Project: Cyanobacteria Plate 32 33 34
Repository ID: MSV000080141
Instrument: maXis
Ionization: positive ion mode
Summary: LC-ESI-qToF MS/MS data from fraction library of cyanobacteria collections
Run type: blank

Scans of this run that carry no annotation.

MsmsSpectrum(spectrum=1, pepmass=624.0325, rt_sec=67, moz=[622.029,540.006,393.973,415.972,477.989,558.026,455.985,413.978,331.953,329.954,624.036,287.949,395.963,269.934,125.990,351.959,541.003,495.997,457.983,291.941,254.926,622.139], h=[10000,1725,647,544,482,475,440,418,408,372,369,340,337,312,310,298,295,290,280,256,244,239])

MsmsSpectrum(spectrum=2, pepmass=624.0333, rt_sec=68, moz=[622.030,540.002,475.995,477.990,455.991,413.976,558.021,289.941,393.971,415.969,624.038,311.943,395.958,559.013,373.962,232.923,331.954,541.007,391.981,246.919,207.947,269.937], h=[10000,1541,1028,756,753,576,540,493,481,471,390,361,340,335,309,280,280,268,256,254,244,242])

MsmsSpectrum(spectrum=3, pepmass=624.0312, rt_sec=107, moz=[622.029,540.007,393.971,413.972,558.012,477.988,455.988,329.957,373.967,289.945,395.964,351.959,311.946,245.934,475.997,457.986,292.919,331.952,415.976,125.991,541.006,435.981], h=[10000,1635,714,541,541,514,482,446,369,361,325,316,312,306,304,297,293,273,270,268,257,229])

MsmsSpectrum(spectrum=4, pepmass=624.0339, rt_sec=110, moz=[622.029,540.007,475.988,477.987,393.969,558.015,624.031,455.985,541.010,413.974,457.980,415.971,411.985,373.965,227.014,353.972,478.997,395.967,394.971,290.930,289.948,391.971], h=[10000,1338,732,710,564,482,453,432,353,323,263,243,235,227,225,215,197,183,181,179,169,157])

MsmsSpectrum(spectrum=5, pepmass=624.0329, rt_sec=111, moz=[622.027,540.006,393.971,413.975,289.942,477.989,331.952,269.939,475.999,558.013,415.972,290.920,373.963,352.947,455.987,624.037,311.945,541.003,190.974,433.983,267.935,395.962], h=[10000,1348,1335,796,663,616,604,548,548,533,518,459,422,378,327,322,314,290,282,280,278,273])

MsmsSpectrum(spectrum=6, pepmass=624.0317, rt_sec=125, moz=[622.028,540.003,558.014,477.985,393.969,475.996,455.986,413.972,415.968,624.034,333.948,267.939,331.952,395.973,559.019,351.954,224.977,349.964,289.941,290.933,291.938,352.003], h=[10000,1008,812,800,651,522,498,482,450,350,267,265,261,252,252,230,226,222,219,209,204,200])

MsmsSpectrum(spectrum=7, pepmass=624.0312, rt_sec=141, moz=[622.029,540.006,475.992,477.990,289.943,393.966,558.014,455.993,413.982,415.972,624.032,269.931,287.949,353.959,291.938,457.987,331.954,351.959,602.010,267.948,245.936,312.008], h=[10000,1307,674,672,650,623,547,482,424,409,381,278,278,276,269,245,234,234,232,219,210,206])

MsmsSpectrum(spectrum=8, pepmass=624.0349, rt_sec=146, moz=[622.028,540.006,393.969,477.989,413.975,455.988,475.994,558.014,331.953,332.934,541.003,391.978,415.972,290.929,289.945,624.029,352.943,329.959,288.929,353.951,416.962,309.948], h=[10000,2040,992,839,837,610,582,515,437,350,338,337,320,310,302,283,281,278,274,258,257,255])

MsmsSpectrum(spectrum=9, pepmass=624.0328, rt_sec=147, moz=[622.030,540.007,393.970,477.985,475.990,413.977,331.957,267.936,289.943,290.925,624.040,455.987,269.937,351.956,291.935,274.934,329.954,373.961,558.014,164.961,254.924,333.945], h=[10000,1299,613,497,486,428,388,368,336,320,299,279,270,263,247,229,213,211,204,202,199,184])

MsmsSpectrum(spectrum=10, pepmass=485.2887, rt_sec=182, moz=[466.316,430.295,412.282,337.252,448.302,209.132,319.239,431.302,413.277,227.142,467.318,485.291,414.288,470.287,338.254,213.163,293.226,223.145,449.310,172.097,185.129,448.355], h=[10000,9795,8970,6646,5957,4673,4216,3711,3425,3218,2932,2795,2771,2761,2349,2222,2130,2028,1970,1798,1787,1787])

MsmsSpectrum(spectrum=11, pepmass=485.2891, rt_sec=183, moz=[466.314,412.285,430.293,448.302,337.253,319.242,467.316,470.284,338.257,320.244,158.082,199.146,413.273,485.293,231.170,212.150,213.172,431.299,211.146,227.182,449.310,243.172], h=[10000,8755,7139,5894,5830,5166,3796,3030,2966,2510,2407,2345,2096,2075,2034,2013,1951,1951,1888,1826,1785,1536])

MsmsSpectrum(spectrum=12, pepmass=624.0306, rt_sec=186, moz=[622.028,540.005,558.016,475.998,415.976,477.990,393.972,624.035,351.959,269.931,331.953,413.977,541.007,349.964,374.966,270.991,311.948,455.991,352.944,291.942,248.913,247.938], h=[10000,1364,879,824,556,529,501,488,474,435,375,367,352,320,311,309,309,309,303,289,284,281])

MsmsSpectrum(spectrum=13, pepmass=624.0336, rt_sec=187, moz=[622.027,540.009,477.987,475.993,558.017,455.981,415.968,393.969,291.938,541.007,331.956,333.949,373.961,285.947,353.950,624.033,205.977,289.941,352.941,413.981,125.990,456.989], h=[10000,1240,900,793,564,498,436,431,413,399,378,359,277,271,271,263,258,255,242,240,231,226])

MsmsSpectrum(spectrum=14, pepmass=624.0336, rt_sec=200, moz=[622.030,540.005,477.993,289.942,558.013,475.995,455.987,393.969,351.956,333.949,331.953,415.975,311.948,413.976,267.942,245.937,268.988,329.954,349.958,228.976,414.975,292.921], h=[10000,1182,857,739,714,642,612,568,562,532,466,457,424,405,378,355,331,322,281,275,275,262])

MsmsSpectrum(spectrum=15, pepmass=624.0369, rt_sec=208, moz=[622.029,540.007,475.994,455.987,289.939,415.974,393.970,290.925,351.960,413.977,558.013,477.987,204.972,331.954,373.964,274.932,291.932,353.956,269.932,287.946,191.960,247.934], h=[10000,1082,909,899,670,603,576,546,496,470,450,423,386,363,356,293,276,256,243,240,226,223])

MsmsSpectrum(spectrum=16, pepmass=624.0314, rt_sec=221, moz=[622.029,540.005,477.987,475.991,413.978,455.988,558.012,353.957,456.995,329.959,267.941,204.969,247.934,331.958,393.974,285.946,290.925,311.947,351.960,336.952,352.937,415.975], h=[10000,1339,788,602,587,569,465,408,374,368,359,347,344,329,313,304,298,292,274,259,231,225])

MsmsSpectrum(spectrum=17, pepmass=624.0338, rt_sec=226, moz=[622.029,540.007,269.937,475.990,455.986,558.022,393.969,477.987,478.978,415.970,125.989,186.968,246.922,289.941,391.972,624.043,274.934,331.952,204.961,354.942], h=[10000,1720,834,681,565,548,539,485,363,327,295,289,275,261,238,238,210,210,199,196])

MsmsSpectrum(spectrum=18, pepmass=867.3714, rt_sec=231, moz=[453.167,454.169,455.170,453.241,437.195,456.181], h=[10000,3647,2465,986,443,397])

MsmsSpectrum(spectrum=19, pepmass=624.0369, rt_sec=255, moz=[622.028,477.990,540.005,274.924,558.013,352.943,475.991,291.938,288.929,413.982,624.035,411.982,393.966,455.991,229.920,287.947,292.927,333.953,269.939,331.953,621.751,351.961], h=[10000,1414,825,531,517,443,416,402,392,389,389,382,379,358,321,318,304,298,294,291,287,284])

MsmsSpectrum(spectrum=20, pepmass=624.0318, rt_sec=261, moz=[622.028,540.003,477.988,393.969,455.982,413.974,289.939,541.004,415.970,558.015,274.931,185.948,230.928,352.940,475.995,191.959,312.932,311.945,292.929,316.945,559.021,375.959], h=[10000,1192,1005,864,626,513,489,462,459,373,337,322,319,307,298,286,286,280,274,274,274,265])

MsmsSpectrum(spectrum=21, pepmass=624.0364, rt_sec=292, moz=[622.029,540.001,558.014,393.968,331.953,475.994,477.989,455.985,541.008,624.037,290.009,413.978,394.967,245.939,274.930,622.122,373.964,290.931,371.964,329.955,247.926,291.940], h=[10000,1161,880,863,755,704,674,450,437,427,406,386,359,349,335,335,332,325,318,315,305,294])

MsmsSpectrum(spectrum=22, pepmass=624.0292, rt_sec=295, moz=[622.029,540.006,455.988,475.993,331.952,477.994,558.017,351.967,415.973,393.967,287.964,269.940,541.026,413.986,624.037,414.966,373.962,289.943,290.931,353.947,456.996,457.984], h=[10000,1697,675,673,617,512,510,465,410,360,357,355,344,302,302,300,278,276,265,255,250,239])

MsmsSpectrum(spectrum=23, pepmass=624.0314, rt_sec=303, moz=[622.029,540.005,477.990,415.969,393.967,290.921,455.985,558.024,624.030,329.954,475.988,331.954,204.972,541.003,287.954,311.953,457.991,602.024,395.960,190.975,309.947,352.946], h=[10000,1439,704,638,570,494,411,400,397,353,332,325,317,317,307,299,281,271,260,253,238,238])

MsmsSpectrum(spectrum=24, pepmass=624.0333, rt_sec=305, moz=[622.028,540.005,558.012,477.991,475.988,416.946,351.953,624.035,541.009], h=[10000,1365,327,280,214,191,167,167,165])

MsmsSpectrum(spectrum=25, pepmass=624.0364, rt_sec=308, moz=[622.030,540.007,455.986,413.979,393.969,477.986,475.998,331.956,391.977,541.009,421.348,373.973,289.943,351.959,411.996,290.929,227.928,624.039], h=[10000,1573,846,743,703,677,674,412,390,387,315,296,281,278,265,222,219,219])

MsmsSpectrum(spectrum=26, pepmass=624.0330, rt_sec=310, moz=[622.029,540.007,393.967,475.995,329.954,477.991,331.952,413.979,558.011,455.992,395.965,415.970,308.938,274.930,622.117,457.990,269.934,416.970,333.951,559.013,125.989,372.945], h=[10000,1544,890,579,554,506,465,424,412,409,393,343,311,270,267,261,255,255,252,236,229,220])

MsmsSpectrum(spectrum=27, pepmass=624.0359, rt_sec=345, moz=[622.029,540.004,477.985,393.971,455.988,475.997,269.938,558.021,351.957,415.978,329.954,624.037,247.939,289.942,331.954,288.922,311.950,457.992,287.945,353.953,267.940,291.943], h=[10000,1384,837,687,585,572,504,467,451,410,407,386,373,330,323,305,286,280,277,274,255,208])

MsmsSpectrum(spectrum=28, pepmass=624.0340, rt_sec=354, moz=[622.029,540.006,415.971,393.971,331.954,558.015,455.992,413.975,269.935,349.970,287.943,329.960,477.991,310.930,476.003,290.930,351.961,243.935,624.040,185.987,247.927,373.964], h=[10000,1423,748,616,604,596,572,544,528,520,468,468,468,456,440,428,424,384,372,352,320,316])

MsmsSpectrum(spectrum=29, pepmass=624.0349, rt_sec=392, moz=[622.029,540.010,413.973,477.986,455.986,331.953,393.974,290.923,558.015,248.974,475.993,329.956,351.957,288.923,411.977,287.949,457.986,333.948,624.030,204.969,125.991,292.921], h=[10000,1426,1080,995,873,759,735,715,548,487,426,390,390,370,366,357,353,349,349,337,333,333])

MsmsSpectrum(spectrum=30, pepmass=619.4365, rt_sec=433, moz=[540.008,413.977,477.985,455.980,558.008,245.938,290.003,619.438,266.926,331.952,475.990,329.954,393.973,291.940,292.919,188.004], h=[10000,7354,7251,7197,5767,5713,5503,5396,5186,5186,4761,4443,4338,3916,3704,3599])

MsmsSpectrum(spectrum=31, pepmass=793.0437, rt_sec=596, moz=[117.091,175.133,793.044,665.445,607.401,115.075,219.158,723.481,103.075,709.469,389.249,147.100,491.319,621.414,781.527,563.373,101.060,767.514,173.117,737.500,233.176,161.118], h=[10000,9629,7690,7388,6323,6265,5327,4814,4595,4502,4373,4280,4072,3979,3887,3806,3689,3677,3630,3608,3584,3538])

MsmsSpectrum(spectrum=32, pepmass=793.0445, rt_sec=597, moz=[793.047,117.091,184.074,161.116,175.133,723.484,621.418,593.388,781.526,607.402,549.358,233.174,679.459,433.277,447.293,219.156,173.117,788.531,186.125,665.446,115.075,767.509], h=[10000,8008,7056,7017,5938,5889,5737,5635,5547,5459,5342,5205,5190,5142,5039,4834,4797,4722,4441,4441,4377,4238])

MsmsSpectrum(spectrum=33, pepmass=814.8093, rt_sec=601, moz=[665.445,117.091,161.117,175.132,607.401,709.469,115.075,723.486,219.160,233.176,737.502,173.117,549.361,767.510,781.526,535.344,389.252,651.434,103.074,593.386,491.318,621.419], h=[10000,6353,5674,5430,5142,4634,4580,4534,4487,4165,3787,3779,3650,3525,3364,3325,3103,3071,3010,2964,2886,2825])

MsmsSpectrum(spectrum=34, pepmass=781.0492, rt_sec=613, moz=[117.091,549.360,607.401,665.442,505.335,491.317,563.376,679.458,115.076,781.043,723.485,233.174,447.291,709.469,608.402,779.525,161.116,621.417,173.116,175.132,666.447,562.365], h=[10000,9380,8311,7437,7212,7163,6855,6836,6655,6533,6499,6450,6094,5908,5850,5850,5503,5474,5400,5146,5078,4446])

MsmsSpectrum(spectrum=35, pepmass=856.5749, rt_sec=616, moz=[856.575,854.835,853.849,117.091,709.469,161.116,219.157,491.318,375.233,607.398,175.133,825.557,854.096,651.426,665.448,157.124,853.596,179.115,233.175,115.074,593.391,767.506], h=[10000,5273,3535,3428,2722,2563,2544,2524,2418,2253,2184,2153,2102,2070,1932,1837,1818,1805,1793,1724,1704,1704])

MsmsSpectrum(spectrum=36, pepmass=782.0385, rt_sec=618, moz=[782.039,665.444,607.404,549.361,723.486,389.251,563.376,117.092,621.418,491.322,115.076,447.291,679.458,175.133,767.513,777.783,593.388,709.471,161.117,433.277,375.236,651.432], h=[10000,5542,4912,4907,4492,4199,4082,3987,3723,3530,3521,3428,3428,3350,3083,2986,2908,2903,2881,2876,2856,2844])

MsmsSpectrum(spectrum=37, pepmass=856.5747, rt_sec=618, moz=[856.580,854.838,854.098,117.092,173.118,175.133,854.347,665.441,115.075,607.403,233.177,853.844,549.355,709.469,161.117,723.486,651.428,853.608,819.803,491.319,781.530,447.290], h=[10000,6293,6190,5973,5071,5011,4620,4511,4296,4296,4128,3932,3834,3796,3658,3598,3255,3147,2834,2823,2804,2785])

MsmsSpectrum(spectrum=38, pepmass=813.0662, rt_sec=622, moz=[117.091,161.117,175.132,219.159,549.360,709.469,115.075,607.401,665.447,173.117,767.513,233.174,723.488,491.323,651.430,808.799,433.279,809.299,389.253,781.526,535.350,157.122], h=[10000,8853,6353,6030,5625,5474,5386,4939,4890,4631,4600,4326,4211,4187,4106,4075,3687,3621,3403,3372,3232,3105])

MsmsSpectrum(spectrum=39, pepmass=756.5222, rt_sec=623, moz=[756.523,505.336,117.092,175.133,621.419,563.375,665.445,607.403,491.316,723.488,447.295,549.363,161.118,737.501,651.426,233.177,679.462,389.252,433.274,753.504,173.117,431.276], h=[10000,7588,7286,7095,7060,6945,6889,6879,5945,5739,5714,5317,5211,4543,4457,3940,3882,3693,3686,3618,3271,3234])

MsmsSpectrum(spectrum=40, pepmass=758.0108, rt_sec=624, moz=[758.014,563.377,679.460,665.446,117.090,756.271,607.403,621.416,549.360,723.486,755.533,447.294,173.116,115.076,535.344,752.267,233.175,754.758,277.204,593.385,186.124,219.160], h=[10000,4128,3586,3423,3374,3323,3230,3167,3110,3091,2961,2866,2542,2373,2192,2161,2148,2074,1974,1892,1761,1724])

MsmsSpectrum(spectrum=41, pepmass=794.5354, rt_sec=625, moz=[794.534,792.056,117.090,607.404,549.359,161.117,665.442,115.075,233.175,389.252,173.118,792.800,723.482,175.134,791.808,563.376,447.297,533.344,781.521,791.561,621.418,593.389], h=[10000,5132,4865,4865,4614,4507,4498,4470,4293,4025,3836,3811,3684,3675,3577,3506,3281,3095,3067,2934,2871,2852])

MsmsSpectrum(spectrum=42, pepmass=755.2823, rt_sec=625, moz=[117.091,175.134,607.404,549.362,665.445,737.501,563.376,621.417,723.486,755.279,505.335,447.294,186.124,103.074,724.486,433.277,482.321,651.429,752.507,751.028,233.175,709.472], h=[10000,9253,8628,7554,7456,7407,7334,6953,5972,5913,5605,5249,4871,4810,4785,4736,4529,4382,4114,4075,3940,3916])

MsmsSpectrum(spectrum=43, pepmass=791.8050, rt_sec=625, moz=[117.090,665.443,607.406,175.133,233.173,219.159,389.249,549.360,563.381,791.808,447.293,621.422,709.471,781.530,723.490,491.323,161.116,666.442,569.372,593.386,231.156,737.502], h=[10000,9697,8110,8071,6963,6724,6167,6152,5815,5435,5132,5005,4893,4705,4326,4287,4187,4099,3594,3557,3542,3430])

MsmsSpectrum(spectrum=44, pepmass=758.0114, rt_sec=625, moz=[758.016,723.486,563.374,756.269,665.446,505.333,679.459,549.363,755.525,621.419,607.405,755.780,115.076,447.295,175.132,433.277,176.134,117.091,231.158,754.259,161.119,651.431], h=[10000,4712,4507,3995,3508,3234,3130,3018,2798,2735,2729,2715,2574,2531,2489,2482,2462,2447,2419,2406,2334,2236])

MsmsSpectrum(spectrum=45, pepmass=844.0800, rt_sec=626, moz=[844.086,117.091,161.117,549.361,175.133,723.483,825.553,607.403,665.444,219.160,841.569,103.076,593.388,709.471,173.118,115.076,147.102,767.513,651.424,841.822,679.457,695.452], h=[10000,9658,7261,7188,6851,6694,6519,6201,6191,6099,5684,5581,5571,5376,5293,5264,5210,5161,4973,4275,4182,4131])

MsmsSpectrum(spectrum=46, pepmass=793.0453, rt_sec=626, moz=[793.047,175.132,549.361,723.488,737.502,709.469,665.442,233.173,791.543,505.335,173.118,621.419,117.091,563.379,651.429,115.075,607.402,491.317,161.117,791.026,219.157,781.530], h=[10000,5630,4753,4727,4680,4607,4563,4553,4553,4543,4160,4133,4006,3940,3704,3560,3550,3503,3184,3110,2974,2966])

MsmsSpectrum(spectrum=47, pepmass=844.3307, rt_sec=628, moz=[844.333,723.490,665.441,767.513,651.429,709.471,607.401,115.075,117.090,842.583,491.321,563.377,175.134,161.117,533.349,219.160,173.118,842.066,549.363,147.103,841.814,233.173], h=[10000,6494,6416,6187,6011,5747,5615,5347,5283,5015,4934,4636,4429,4336,4211,4155,4014,3997,3962,3872,3855,3813])

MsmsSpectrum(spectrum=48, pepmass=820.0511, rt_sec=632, moz=[820.054,818.312,665.445,817.574,817.323,621.416,549.358,723.489,563.374,817.070,117.091,709.472,491.321,651.431,607.400,593.388,505.335,679.459,817.828,816.554,535.345,767.512], h=[10000,5010,3528,3318,3284,3074,2925,2686,2568,2450,2316,2172,2012,1908,1869,1783,1626,1566,1549,1532,1494,1488])

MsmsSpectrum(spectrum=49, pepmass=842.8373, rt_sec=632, moz=[842.840,117.090,709.472,607.402,161.118,811.537,767.511,840.583,841.077,175.133,839.572,665.446,651.430,447.293,115.075,781.532,840.325,723.486,233.174,549.361,505.332,433.276], h=[10000,9238,7686,6948,6938,6240,5947,5625,5596,5459,5303,5229,5210,5137,4917,4812,4719,4666,4521,4509,4397,4385])

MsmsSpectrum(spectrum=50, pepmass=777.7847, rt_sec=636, moz=[665.444,607.403,115.075,723.484,767.508,491.320,549.360,563.377,117.091,219.158,161.117,679.459,709.473,175.133,505.335,621.417,389.252,724.487,447.289,173.117,233.174,737.499], h=[10000,7734,7476,7300,7036,6807,6655,6616,6528,5908,5723,5405,5278,5127,5010,4827,4707,4602,4497,4360,4319,3303])

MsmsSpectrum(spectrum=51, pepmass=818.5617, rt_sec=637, moz=[818.562,665.443,117.091,549.361,723.488,607.401,767.514,816.549,491.319,651.431,593.389,679.459,709.474,781.528,161.117,815.055,447.291,505.334,563.378,816.056,175.134,816.810], h=[10000,3984,3281,2983,2837,2681,2681,2544,2373,2285,2257,2218,2197,2126,2000,2000,1971,1869,1844,1805,1775,1549])

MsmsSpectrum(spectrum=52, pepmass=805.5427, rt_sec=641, moz=[805.545,175.132,665.442,607.400,117.091,723.482,709.470,563.376,767.510,549.360,803.795,651.424,115.075,781.522,621.416,505.331,491.314,803.307,161.118,433.276,179.114,535.347], h=[10000,9990,8940,8662,7847,7329,7212,6255,6143,5923,5913,5547,5166,4966,4792,4744,4673,4592,4502,4351,4299,3938])

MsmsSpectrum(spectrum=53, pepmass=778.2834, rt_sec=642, moz=[607.403,665.446,175.133,723.488,117.090,621.417,233.174,709.468,491.316,505.336,563.376,549.363,679.460,173.117,767.511,161.117,651.427,115.075,593.384,737.502,666.449,389.252], h=[10000,8110,7881,7373,6646,6108,6084,6001,5908,5586,5474,5444,5332,5146,5073,5029,4470,4448,3882,3694,3591,3396])

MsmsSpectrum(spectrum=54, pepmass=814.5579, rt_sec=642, moz=[549.359,117.091,607.403,161.118,665.446,723.488,563.376,175.133,767.511,709.471,505.334,447.293,651.428,593.387,621.416,115.076,233.176,173.117,768.516,433.282,781.528,219.159], h=[10000,9453,9409,7988,7930,7905,7773,7588,7388,6177,5771,5732,5410,5308,5234,5200,5068,4797,4714,4673,4590,4363])

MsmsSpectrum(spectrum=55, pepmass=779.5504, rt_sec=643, moz=[607.402,665.443,723.488,505.337,621.417,117.092,563.375,549.362,447.293,767.513,175.133,593.385,115.076,679.458,709.470,173.117,491.321,737.502,777.535,651.429,233.175,724.491], h=[10000,8159,6792,6362,6108,5962,5864,5156,5034,4966,4932,4912,4766,4766,4353,4207,4199,4136,4077,4050,3943,3652])

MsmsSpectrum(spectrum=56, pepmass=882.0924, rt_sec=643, moz=[882.100,879.613,879.368,880.358,117.092,879.113,175.134,607.399,723.490,753.500,879.865,845.315,161.117,115.075,593.387,878.362,679.457,869.590,447.291,825.553,709.471,186.121], h=[10000,5082,4149,3792,3743,3705,3504,3504,3474,3417,3338,3232,3224,3186,3175,3030,3003,2733,2675,2626,2454,2338])

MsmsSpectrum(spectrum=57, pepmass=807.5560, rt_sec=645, moz=[807.558,607.402,805.041,491.322,117.091,805.295,805.544,173.118,651.428,549.364,665.446,175.132,781.534,482.315,723.486,593.388,804.053,563.375,679.463,709.468,447.295,805.801], h=[10000,4688,4604,4255,3965,3713,3604,3423,3340,3186,3147,3132,3115,2837,2720,2664,2656,2629,2612,2424,2366,2366])

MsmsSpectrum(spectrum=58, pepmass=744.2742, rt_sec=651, moz=[563.374,621.420,505.333,607.401,175.133,389.251,115.076,723.485,741.759,665.444,117.091,737.500,679.462,744.275,549.356,447.294,547.354,173.116,491.318,622.421,651.428,161.116], h=[10000,9570,8218,8022,7852,7217,6948,6680,6460,6289,6240,5835,5688,5640,4749,4675,4504,4480,4370,4272,4224,4053])

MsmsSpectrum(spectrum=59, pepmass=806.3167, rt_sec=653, moz=[806.315,175.133,665.443,607.403,803.802,723.487,117.092,781.524,549.362,621.421,804.055,724.495,447.295,651.434,491.321,804.303,505.334,767.512,563.379,453.289,679.463,804.805], h=[10000,9877,9000,8691,8548,7999,7705,7607,7067,6783,6636,6449,6287,6287,6121,5944,5802,5571,5277,5000,5000,4814])

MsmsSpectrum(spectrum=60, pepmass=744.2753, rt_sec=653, moz=[665.444,505.335,723.485,621.416,117.091,563.377,447.296,737.500,607.403,175.133,173.118,679.460,549.360,491.320,744.272,115.075,666.447,564.385,742.006,511.333,233.175,433.278], h=[10000,7051,6865,6738,6274,5957,5635,5332,5269,5181,5127,5117,5063,4915,4441,4229,4229,4153,3960,3584,3552,3369])

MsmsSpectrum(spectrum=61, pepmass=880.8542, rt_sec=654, moz=[880.856,879.110,811.540,825.559,173.117,433.278,767.514,161.118,117.090,665.446,878.592,753.495,709.476,505.335,115.078,651.425,723.487,781.525,695.454,842.065,637.415,839.568], h=[10000,7393,5614,5449,4842,4700,4620,4594,4419,4409,4185,4152,3964,3706,3660,3624,3601,3591,3521,3393,3356,3193])

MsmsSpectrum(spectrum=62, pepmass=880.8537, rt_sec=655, moz=[880.858,879.108,173.118,117.090,767.510,607.404,161.119,877.101,175.133,665.447,563.375,115.076,753.501,709.469,652.427,781.521,208.139,505.331,844.063,811.544,651.426,147.101], h=[10000,6113,6101,5665,5496,4546,4211,4145,4077,4077,4012,3887,3866,3721,3709,3632,3620,3620,3596,3519,3374,3240])

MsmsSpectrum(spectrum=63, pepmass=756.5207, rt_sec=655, moz=[756.522,505.336,117.091,607.402,447.296,389.247,666.444,679.465,723.487,665.446,621.418,563.378,175.133,233.173,754.503,433.275,608.403,491.319,549.361,593.390,695.454,161.115], h=[10000,6533,5659,5469,4949,4458,4290,4270,4019,3955,3674,3538,3330,3162,3142,3132,3059,2913,2766,2734,2661,2651])
